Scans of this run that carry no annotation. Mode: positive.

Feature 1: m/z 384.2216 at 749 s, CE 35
132.0902 100

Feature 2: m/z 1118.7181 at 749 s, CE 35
649.2361 100

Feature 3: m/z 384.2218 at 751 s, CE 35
132.1599 100

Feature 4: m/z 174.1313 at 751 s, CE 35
162.9294 41
157.1397 19
156.1463 22
154.0055 100
128.1239 13

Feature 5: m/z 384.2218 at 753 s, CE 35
132.1197 100

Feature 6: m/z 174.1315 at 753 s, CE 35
163.0191 100
162.1837 61
157.1236 87
156.1022 91
146.1063 24
145.1436 24
144.1537 9
143.0108 6
142.0821 17
133.0665 11
132.1136 66
131.0149 5
128.0978 21
118.0943 11
114.1499 14

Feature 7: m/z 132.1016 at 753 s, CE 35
86.1348 100

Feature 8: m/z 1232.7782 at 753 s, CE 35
1036.5891 100

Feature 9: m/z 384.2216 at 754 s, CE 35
132.1266 100

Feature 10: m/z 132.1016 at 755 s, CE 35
86.1784 100

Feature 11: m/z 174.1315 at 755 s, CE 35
165.1166 37
163.0357 30
162.1353 31
157.1356 100
156.0186 77
154.1769 68
150.9278 8
146.0768 18
145.0684 8
144.1087 6
138.1020 6
133.1621 35
132.1071 56
128.1324 39

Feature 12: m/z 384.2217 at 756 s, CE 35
132.1341 100

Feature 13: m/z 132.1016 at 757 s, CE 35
86.0931 100

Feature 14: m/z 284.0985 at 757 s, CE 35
152.1301 100

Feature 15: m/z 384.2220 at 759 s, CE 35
375.7542 20
367.2600 80
366.2415 98
355.8214 16
347.9806 14
343.3241 15
338.1050 10
321.3959 13
315.9756 100
314.9902 34
303.1517 8
298.1909 7
294.1530 11
283.9932 12
271.1044 10
269.1125 45
253.0465 74
251.3013 14
240.9307 8
235.2430 12
233.0242 9
230.1707 21
223.1790 7
216.9307 7
205.1306 7
195.9949 10
190.9650 11
163.1186 9

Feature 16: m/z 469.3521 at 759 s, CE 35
452.1331 6
451.1556 31
442.2783 10
427.9676 14
424.1423 13
423.1036 15
406.9115 5
394.3064 10
383.9628 10
379.1831 100
377.1452 7
374.1542 19
371.1277 11
365.3136 8
361.1592 17
354.0631 12
351.0718 20
340.1614 66
337.0415 13
308.1075 5
307.1003 87
289.9609 7
289.0817 22
276.9727 32
247.1268 8
231.2400 9
217.2563 9
164.2108 8

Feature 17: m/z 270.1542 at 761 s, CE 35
253.1119 100
241.9257 9
229.1543 8
155.1817 6

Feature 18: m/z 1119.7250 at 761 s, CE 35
946.3151 32
931.9696 100
676.1240 35

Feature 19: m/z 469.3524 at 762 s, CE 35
450.9450 33
441.0977 11
427.8494 7
425.3089 7
422.9598 13
414.0650 4
411.1607 5
408.4808 4
406.1289 10
384.3641 8
381.1285 6
379.0207 100
374.2602 14
371.3124 13
354.2406 7
348.9651 16
340.1257 39
328.0942 6
318.2139 5
307.1185 65
290.7796 4
266.1475 6
264.2298 6
247.1850 10
234.8421 6
217.1633 14

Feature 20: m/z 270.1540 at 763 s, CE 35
252.9660 100

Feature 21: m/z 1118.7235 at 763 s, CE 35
989.2268 100

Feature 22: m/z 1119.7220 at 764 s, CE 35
1100.8701 100
1030.7161 32

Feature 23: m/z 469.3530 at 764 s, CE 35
450.9876 25
438.4064 5
428.0437 4
409.0378 5
407.0759 4
388.9921 9
379.0396 100
374.2698 10
361.1476 5
349.0216 10
340.2264 14
338.2834 6
319.1324 5
307.0221 85
289.1106 6
277.1452 11
235.1370 8
187.2222 4

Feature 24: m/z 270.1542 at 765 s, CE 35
252.9018 100

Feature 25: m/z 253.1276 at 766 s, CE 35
236.0887 12
235.1136 26
229.9658 4
225.2698 9
217.0141 32
212.1608 8
207.8022 11
199.1460 27
169.0255 15
163.0026 100
157.1593 5
151.0618 7
145.1522 33
136.0716 26
127.0218 13
90.9275 13

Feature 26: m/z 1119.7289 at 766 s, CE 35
1100.9539 43
705.6425 100

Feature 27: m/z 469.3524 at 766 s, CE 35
461.1373 4
451.0847 85
379.1309 100
376.1709 4
349.2657 10
340.1531 9
307.1593 89
289.0522 5
277.1106 7
145.0777 5

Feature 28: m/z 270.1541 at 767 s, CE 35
252.9346 100

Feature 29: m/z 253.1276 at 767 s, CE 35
235.1491 10
217.1150 21
207.2251 5
199.1067 24
169.0340 9
162.9497 100
157.1374 8
145.0871 41
136.1320 11
127.1362 11
91.0778 11

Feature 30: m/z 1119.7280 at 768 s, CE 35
1051.9341 41
932.4846 100
763.4891 52

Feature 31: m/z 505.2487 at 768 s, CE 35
488.2201 16
487.4026 6
486.5654 5
430.9255 4
416.2124 7
415.1404 23
413.8713 5
375.1723 13
343.3496 5
324.8286 8
306.8840 10
253.2196 100
163.0413 5
145.1239 6

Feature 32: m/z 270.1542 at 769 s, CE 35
252.9162 100

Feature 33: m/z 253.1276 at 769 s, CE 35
236.1451 12
235.1431 24
217.0640 25
199.1969 30
169.0300 11
163.0497 100
157.1137 6
151.1433 5
145.0835 45
136.1340 42
127.1509 16
91.1144 10
85.0581 11

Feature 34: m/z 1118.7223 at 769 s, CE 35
830.3770 100

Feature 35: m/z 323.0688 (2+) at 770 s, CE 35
570.0897 13
517.1671 8
516.0643 70
498.1786 4
441.0641 8
396.0176 16
388.1003 8
387.0765 100
315.2004 6
314.4935 70
305.0439 5
292.2836 6
291.5833 54
286.2061 7
285.5965 46
276.9396 4
258.6520 62
130.1483 86

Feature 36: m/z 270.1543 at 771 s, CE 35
253.0104 100

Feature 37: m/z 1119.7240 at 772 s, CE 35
1101.1101 100
958.4172 39
627.2176 50

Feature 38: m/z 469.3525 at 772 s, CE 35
460.3803 9
451.0573 100
434.9046 6
433.0807 16
428.0167 28
414.9622 4
379.0603 32
376.3925 6
340.1840 35
307.1969 30
289.0064 4

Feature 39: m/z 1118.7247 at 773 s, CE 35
959.5029 100

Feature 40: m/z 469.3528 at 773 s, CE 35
459.5426 5
452.1999 18
451.1715 100
445.4325 13
433.0963 4
427.7930 18
395.3727 5
378.9330 35
361.0522 5
351.3004 6
348.0985 12
339.9215 30
335.0948 8
323.1854 5
307.0438 48
234.7325 6
225.0137 11
220.8997 8
192.0548 4

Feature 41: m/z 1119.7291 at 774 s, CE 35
1086.9626 100

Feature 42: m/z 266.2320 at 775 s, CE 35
251.0543 53
250.1027 13
249.1702 31
247.9857 29
239.0295 6
238.0398 100
223.0811 24
221.9789 14
220.0580 5
202.1214 70
194.1122 9
192.0353 5
174.0210 10
167.1188 10
165.9697 18

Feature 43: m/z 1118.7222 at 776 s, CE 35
1054.5812 100

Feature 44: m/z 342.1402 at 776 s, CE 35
180.1624 100

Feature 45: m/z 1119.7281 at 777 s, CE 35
948.7922 100

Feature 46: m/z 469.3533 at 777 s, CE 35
451.0511 100
439.0900 7
427.9398 31
425.1830 43
424.5027 7
421.0445 4
413.3525 6
394.0045 9
392.2971 9
388.0899 11
383.2930 18
379.1777 13
360.8551 6
355.9561 19
349.1821 4
340.2139 14
335.1223 7
319.1880 11
315.0783 4
312.8972 7
307.0808 48
289.0415 6
231.1058 9

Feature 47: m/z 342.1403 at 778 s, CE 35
180.1652 100

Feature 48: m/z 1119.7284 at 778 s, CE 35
1091.7629 100
610.4137 47

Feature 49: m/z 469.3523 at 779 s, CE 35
460.3877 64
451.9609 10
450.9971 85
441.0657 64
439.1700 7
433.4322 31
427.9845 55
427.0710 100
420.6639 5
407.4596 4
393.8853 38
379.1811 53
376.1980 24
373.1093 26
369.2847 7
358.9346 5
340.2502 36
337.4113 43
335.1153 15
317.0687 43
307.2548 53
287.0535 11
265.2094 50
263.8027 14
239.1379 11
234.0420 15
202.1627 24
143.1727 14

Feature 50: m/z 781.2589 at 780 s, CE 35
762.7653 100
750.0750 42
749.4368 36
721.1472 45
698.1215 29
697.2349 84
681.5153 21
660.0941 28
651.4468 49
646.6530 25
582.9063 93
579.2525 19
555.2436 9
550.5506 23
406.1362 30
403.7411 8
379.8887 57
340.1522 8

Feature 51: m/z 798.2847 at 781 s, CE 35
780.6489 100
779.6282 66
752.0308 49
723.1990 89
648.8524 28
559.6544 44
516.2290 46

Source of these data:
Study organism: Brassica oleracea var. capitata
MS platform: LTQ-FT (Thermo Fisher Scientific)
This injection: organism: Brassica oleracea var. capitata; tissue: leaf; cultivar: Teruyoshi
Project: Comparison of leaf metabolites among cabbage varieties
